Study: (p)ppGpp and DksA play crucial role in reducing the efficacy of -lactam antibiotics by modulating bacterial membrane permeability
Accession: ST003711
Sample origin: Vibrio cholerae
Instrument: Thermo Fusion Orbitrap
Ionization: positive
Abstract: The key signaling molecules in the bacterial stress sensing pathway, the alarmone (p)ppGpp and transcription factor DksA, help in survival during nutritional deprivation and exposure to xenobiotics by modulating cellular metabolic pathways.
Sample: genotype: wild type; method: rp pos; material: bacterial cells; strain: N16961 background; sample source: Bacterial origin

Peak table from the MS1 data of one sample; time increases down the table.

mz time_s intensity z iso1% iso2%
398.131 320 2.6e4 - - -
167.107 320 2.3e4 - - -
72.045 320 1.6e4 - - -
223.133 320 8.4e3 - - -
159.113 320 6.6e3 - - -
175.096 320 6.1e3 - - -
255.268 320 5.3e3 - - -
113.060 322 2.5e4 - - -
153.052 322 2.1e4 - - -
127.979 322 7.5e3 - - -
249.185 322 7.2e3 - - -
133.962 322 6.5e3 - - -
189.112 322 6.3e3 - - -
165.139 322 6.3e3 - - -
207.211 322 5.0e3 - - -
393.298 323 5.2e3 - - -
332.218 325 2.0e4 - - -
177.164 325 1.7e4 - - -
181.084 325 9.1e3 - - -
305.269 325 7.9e3 - - -
139.139 325 6.8e3 - - -
231.159 325 6.2e3 - - -
390.112 325 5.1e3 - - -
549.078 327 2.5e4 - - -
183.101 327 1.1e4 - - -
112.076 327 7.6e3 - - -
241.180 327 7.3e3 - - -
151.975 327 6.8e3 - - -
248.967 327 5.2e3 - - -
164.977 329 9.6e3 - - -
358.197 329 7.9e3 - - -
318.166 330 4.5e4 - - -
728.227 330 3.5e4 - - -
333.185 330 2.3e4 - - -
141.091 330 2.2e4 - - -
280.097 330 8.1e3 - - -
197.117 330 5.1e3 - - -
249.157 332 4.1e4 - - -
104.071 332 7.6e3 - - -
313.274 332 6.6e3 - - -
